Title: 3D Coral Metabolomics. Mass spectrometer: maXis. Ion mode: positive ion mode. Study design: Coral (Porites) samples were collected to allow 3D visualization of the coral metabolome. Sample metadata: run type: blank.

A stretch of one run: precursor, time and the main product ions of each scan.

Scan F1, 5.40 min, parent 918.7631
115.0221 450
125.0215 401
167.0302 415
207.0622 310
212.0262 408
224.0902 373
267.1849 387
293.1654 408
307.1856 281
337.0991 999
338.0918 317
406.7452 302
418.9795 225
423.7005 246
439.2047 345
450.7909 295
520.1014 352
526.1073 373
542.8767 415
556.7527 331
567.0012 352
602.6868 345
608.6210 310
611.0706 218
641.2874 295
712.5898 281
746.8741 302
752.9492 289
763.7277 352
811.6066 338
817.1659 239
818.9284 260
852.8583 324
866.7952 253
878.9816 260
902.2717 394

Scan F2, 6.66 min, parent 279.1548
67.0660 130
117.0602 90
119.0180 132
121.0169 408
121.1093 59
123.0202 84
145.8811 101
147.0817 79
149.0132 999
150.0154 373
155.0771 124
167.0304 108
176.1150 115
179.0795 80
205.0962 59
217.1019 60
218.0989 84
219.0571 84
219.8552 42
223.0501 95
225.9842 101
226.1306 70
233.1192 99

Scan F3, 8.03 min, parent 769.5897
140.0553 71
151.0039 87
161.9821 71
166.0557 92
184.0639 999
185.0615 76
224.0134 108
242.0233 86
251.0909 71
295.1948 78
304.1973 91
307.0958 78
338.1146 83
339.7908 75
340.9424 92
351.9349 86
369.7770 100
370.7450 75
376.7291 71
399.2161 81
400.8622 79
425.7254 87
430.6921 87
432.6986 135
434.6936 127
446.6748 91
450.6654 125
454.9377 84
475.1056 76
496.9198 76
501.6503 89
554.5939 94
570.0884 73
604.5734 97
704.9919 95
733.0548 84

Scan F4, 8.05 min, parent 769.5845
106.9577 129
140.8987 154
147.0143 193
174.0082 121
184.0652 999
185.0559 129
185.0748 258
241.1055 171
254.0510 131
254.8168 121
254.8723 131
256.8119 121
288.0792 124
365.1309 126
367.7833 159
369.8716 121
370.7385 134
372.7360 208
374.7352 154
392.7946 154
396.7769 149
418.7931 124
423.7395 169
430.6846 121
434.6992 159
445.7034 121
450.6566 141
468.8045 164
473.7932 131
475.1312 129
475.7857 129
492.6540 161
499.6795 136
524.7549 136
552.6004 372
598.1045 151

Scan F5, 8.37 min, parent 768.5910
169.1696 114
172.0285 146
184.0668 999
185.0704 323
186.0685 149
189.0552 144
196.8587 129
198.8524 164
251.0557 112
254.8158 144
300.2742 110
312.7752 146
316.7676 172
341.7682 127
372.7327 174
374.6693 110
374.7325 157
420.9514 125
431.1931 114
432.6934 140
464.9682 127
482.0670 114
494.6595 146
505.6644 110
509.0226 129
519.2497 196
533.2905 129
546.6212 134
550.6142 168
550.9567 116
603.2388 116
659.2012 123
709.4986 123
730.8806 125
765.4376 144
768.5959 159

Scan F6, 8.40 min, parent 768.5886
99.1048 160
184.0667 999
184.1024 93
185.0693 144
202.8476 113
254.8161 109
267.1040 142
299.1834 91
309.1158 93
316.7761 115
364.8209 103
369.7720 97
370.7326 140
372.7408 101
374.7311 146
376.7657 107
387.7490 115
392.8071 136
409.2874 105
420.7805 101
428.6929 134
430.7050 97
432.7082 160
440.8315 115
488.6715 95
490.6543 162
492.6532 203
501.6942 160
546.6123 124
548.6075 130
550.5978 115
552.5938 116
595.4236 107
608.5669 95
664.5152 113
768.5901 146

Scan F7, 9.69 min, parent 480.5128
80.9341 120
87.9595 92
91.9685 110
103.9952 125
126.0466 94
137.0461 98
140.8989 114
150.9942 125
168.0291 143
173.0682 127
175.1353 90
177.1537 104
181.0673 131
181.1181 100
184.8804 284
186.8807 141
194.1463 92
202.0955 98
224.9786 96
229.1574 118
242.8437 188
251.1194 92
256.2563 331
256.8122 118
284.2928 96
285.2959 92
305.2420 120
337.0994 311
338.1079 129
346.7927 120
361.2369 110
406.1333 102
406.2855 108
441.2999 90
478.8221 86
480.5129 999

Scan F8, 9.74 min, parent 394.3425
94.0523 105
101.0477 95
119.0741 95
129.0569 75
134.0879 555
135.0490 70
135.0859 127
136.0141 81
147.0018 71
147.1054 83
149.0141 81
150.0570 90
163.0956 102
165.0345 75
166.0859 98
167.0377 81
168.0284 65
184.8796 118
202.0975 130
222.9397 75
249.1533 67
251.1592 135
254.1769 75
274.1473 121
305.1678 67
310.2204 68
313.2177 78
322.2484 278
322.2945 80
323.2544 101
337.2805 67
338.1686 70
352.1909 92
355.2380 68
356.2578 95
394.3424 999

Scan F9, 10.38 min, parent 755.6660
87.0315 178
87.9651 173
152.9524 146
176.0599 153
196.8593 296
198.8568 398
223.8320 169
233.0221 264
254.8154 229
256.8147 393
258.8143 291
262.8040 148
307.8419 164
317.3134 150
370.7429 238
372.7385 470
376.7270 254
385.3694 153
428.7038 171
430.6947 902
431.7432 222
432.6973 740
434.6905 481
436.6884 190
458.6980 194
484.8304 160
485.6996 213
486.2628 153
486.6570 250
487.6963 187
488.6562 999
490.6516 668
492.6502 331
544.6175 199
546.6129 236
548.6042 298

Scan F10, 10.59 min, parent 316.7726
80.9303 311
82.9310 999
105.0213 511
107.0501 540
109.0547 414
123.0709 488
145.0585 340
149.0531 407
161.0268 348
175.0269 333
175.1243 340
176.9892 392
186.0956 451
189.1071 503
191.0805 326
195.0609 326
200.8506 311
210.0423 355
212.1015 363
213.1086 666
217.0900 377
218.0929 340
218.1222 363
219.2070 422
231.1170 326
256.1118 562
257.0951 437
258.1063 422
258.1289 466
259.1488 481
277.1512 407
277.9924 318
279.1670 333
301.1118 511
313.0107 407
315.1727 444

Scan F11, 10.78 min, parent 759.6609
82.9334 205
129.9781 183
168.0288 165
174.0448 186
234.0337 180
237.0633 205
249.1348 232
254.8186 342
256.8119 431
258.8074 244
272.7968 202
296.9046 168
312.7740 177
314.7755 223
370.7389 333
372.7294 284
376.7404 202
428.7023 290
430.6884 425
432.6942 562
434.6883 394
436.6917 168
436.9834 177
455.4206 183
488.6562 461
488.7286 232
489.6861 275
490.6512 999
495.2056 180
543.6443 180
544.6102 168
544.6759 165
546.6155 752
548.6138 397
587.5462 171
602.5756 189

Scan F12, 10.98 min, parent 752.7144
138.8978 152
146.0927 143
161.1054 136
173.0891 143
198.8501 134
203.0263 174
206.8826 145
217.0759 138
250.1626 145
256.8132 239
258.8162 199
300.3611 185
374.7303 382
380.7938 150
382.7670 148
408.2070 145
425.7419 188
427.7407 218
428.6944 246
429.7292 218
430.6953 999
431.7336 181
432.6924 581
433.0867 138
434.6919 579
455.2517 136
483.7010 284
485.6994 164
486.6577 839
487.6851 244
487.8070 138
488.6517 657
511.5771 164
535.3825 138
536.7031 174
544.6208 141

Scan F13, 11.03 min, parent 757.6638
196.8578 220
198.8557 346
200.8502 203
202.0663 200
222.1716 203
227.1595 253
233.0161 213
247.0834 210
254.8196 310
256.8157 296
258.8152 286
306.1130 196
314.7762 260
366.3120 233
372.8891 200
374.7322 266
376.7334 296
383.7621 240
410.8724 233
428.7008 490
430.6953 663
432.6940 619
434.6922 586
436.6794 280
439.7166 233
486.6577 413
487.6886 266
488.6512 999
544.6151 403
545.6506 230
546.6161 716
550.5950 203
569.2605 223
573.7609 240
602.5786 250
716.4996 200

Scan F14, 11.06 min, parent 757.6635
124.1161 105
157.0753 114
184.0022 125
206.8904 119
214.1647 110
233.0215 143
251.1498 141
254.8162 204
256.8152 405
258.8090 237
259.0844 107
314.7773 172
322.2676 116
328.2080 128
336.2517 108
362.8429 112
372.7373 110
374.7284 128
376.7289 161
425.3671 145
428.7004 240
430.6984 211
432.6945 396
434.6958 273
434.7661 152
436.6871 258
439.7293 112
485.7030 143
486.6545 137
488.6534 668
489.6891 119
490.6548 999
544.6187 238
546.6109 545
548.6126 276
550.6090 121

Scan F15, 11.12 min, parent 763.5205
80.9341 123
101.0583 999
102.0532 156
189.1458 158
198.8568 216
214.8264 129
233.0741 135
254.8210 333
256.8160 539
258.8162 194
312.7770 194
314.7858 146
337.2015 142
337.2745 127
372.7347 389
374.7334 472
376.7432 129
389.9408 142
393.8052 127
430.6942 339
432.6913 560
434.6895 139
443.7252 216
445.8256 125
446.8125 133
457.0306 135
488.6548 360
490.6527 335
492.6539 237
544.6212 125
546.6133 325
546.6987 173
548.4505 150
548.6177 568
550.6096 352
604.5806 296

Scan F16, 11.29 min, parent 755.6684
138.8927 137
165.1013 137
168.0442 132
196.8553 234
209.1789 137
211.0866 158
235.9810 139
243.1810 139
254.0373 142
254.8154 175
256.8149 744
258.8199 317
276.0306 182
309.1157 168
323.9728 142
343.9437 158
372.7380 531
374.7315 180
427.7369 224
428.6922 376
429.7284 149
430.6966 640
431.7176 222
432.6956 418
434.6850 397
436.6908 135
485.6982 286
487.6720 142
488.6552 999
490.6523 727
504.1147 154
513.4094 142
541.6551 168
544.6127 342
546.6114 255
579.1650 146

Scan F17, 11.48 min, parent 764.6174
80.9304 121
195.0001 125
200.8385 127
216.9146 136
254.8204 370
256.8184 196
258.8101 159
271.1055 121
314.7792 148
350.9471 130
359.1690 119
370.7383 209
372.7377 255
374.7411 190
376.7312 167
428.7003 297
430.6996 382
432.6906 451
434.6885 228
436.6825 196
448.6797 159
473.2136 136
486.6564 155
488.6542 280
490.6516 286
490.6897 119
546.6111 355
548.6084 999
550.6106 539
552.5994 127
554.5925 165
602.5679 119
604.5776 159
606.5637 242
608.5646 119
761.4017 121

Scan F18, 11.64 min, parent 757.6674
80.9324 124
89.0444 101
168.0241 114
226.9450 109
234.0069 109
254.8183 139
256.8164 275
295.9197 101
302.7882 107
312.7810 122
314.7848 111
337.2383 111
357.8711 105
370.7358 130
374.7324 187
411.1082 145
417.1723 103
424.2793 111
428.6991 114
429.7467 147
430.6954 416
430.7611 124
430.7900 101
432.6940 311
434.6911 267
435.1746 132
436.6805 122
486.6626 250
488.6572 515
490.6506 999
525.0201 103
532.3515 114
544.6173 141
546.6160 271
546.7020 135
548.6081 223

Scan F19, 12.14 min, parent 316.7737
80.9340 358
82.9325 726
101.9232 594
138.8949 669
140.8963 556
161.1001 707
171.0938 434
173.0967 565
174.0920 594
174.9692 575
176.0675 462
177.8897 245
196.8560 236
198.8526 999
213.1072 716
215.0797 349
227.1931 688
232.1187 386
236.1032 622
236.1674 396
237.1072 547
244.1430 339
256.1134 669
257.1209 886
264.1330 405
273.1438 320
273.1779 735
278.1319 698
289.1699 481
298.3107 490
299.1044 509
315.1665 547
315.1755 867

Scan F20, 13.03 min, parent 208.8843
82.9335 68
84.0306 92
101.0480 81
107.0153 65
107.0510 154
109.0715 54
119.0485 92
121.0525 67
123.0799 75
124.0748 383
125.0640 86
133.0446 81
135.0864 95
137.0971 86
139.0899 84
140.8988 61
141.0428 62
146.0685 65
148.0762 319
149.0600 101
150.0581 999
151.0601 75
151.0820 84
151.1163 79
162.0934 76
166.0992 64
173.0890 86
191.0919 117
191.1221 86
196.0899 90

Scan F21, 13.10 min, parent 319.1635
80.9322 56
107.0472 64
144.9963 69
157.0632 81
162.0907 49
169.0715 67
174.0867 54
196.0845 54
212.1001 91
213.1050 476
213.1458 62
214.1110 160
227.8677 50
236.0959 190
236.1459 58
237.1079 250
238.0898 57
239.1049 114
245.1068 53
247.1181 63
251.0716 60
251.1207 72
259.1137 50
262.1003 76
263.1057 51
265.1193 51
267.0747 63
274.8857 50
276.1198 49
277.1447 54
278.1332 83
279.1315 63
296.0352 49
296.0591 54
314.8812 56
319.1626 999

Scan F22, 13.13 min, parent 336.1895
107.0460 258
123.0687 153
130.1141 149
135.0839 125
145.0657 129
146.0659 142
148.0760 256
149.0799 131
169.0611 122
172.0813 230
173.0903 144
187.0787 140
190.0871 129
197.0694 131
199.0712 142
212.1137 131
213.1101 142
214.0914 175
230.1350 195
234.1370 138
236.1062 127
236.8123 140
238.0947 227
241.8745 120
246.0788 146
254.1332 249
255.1192 166
255.1704 125
278.1365 155
280.1170 125
292.1046 129
296.1444 999
297.1399 122
305.0364 131
319.1632 446
336.1893 883

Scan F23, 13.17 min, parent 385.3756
49.9624 55
96.9376 71
148.0792 96
170.8339 87
176.1150 87
197.9733 63
212.1017 71
249.0127 57
249.2480 77
251.1158 47
254.1364 106
277.1415 99
286.1859 61
310.1302 77
324.2772 79
324.3247 999
324.9039 46
325.3242 210
325.3627 77
326.3318 69
326.9208 85
345.1873 96
369.1378 50
369.1721 72
370.1529 79
373.1359 47
383.1593 55
383.1904 68
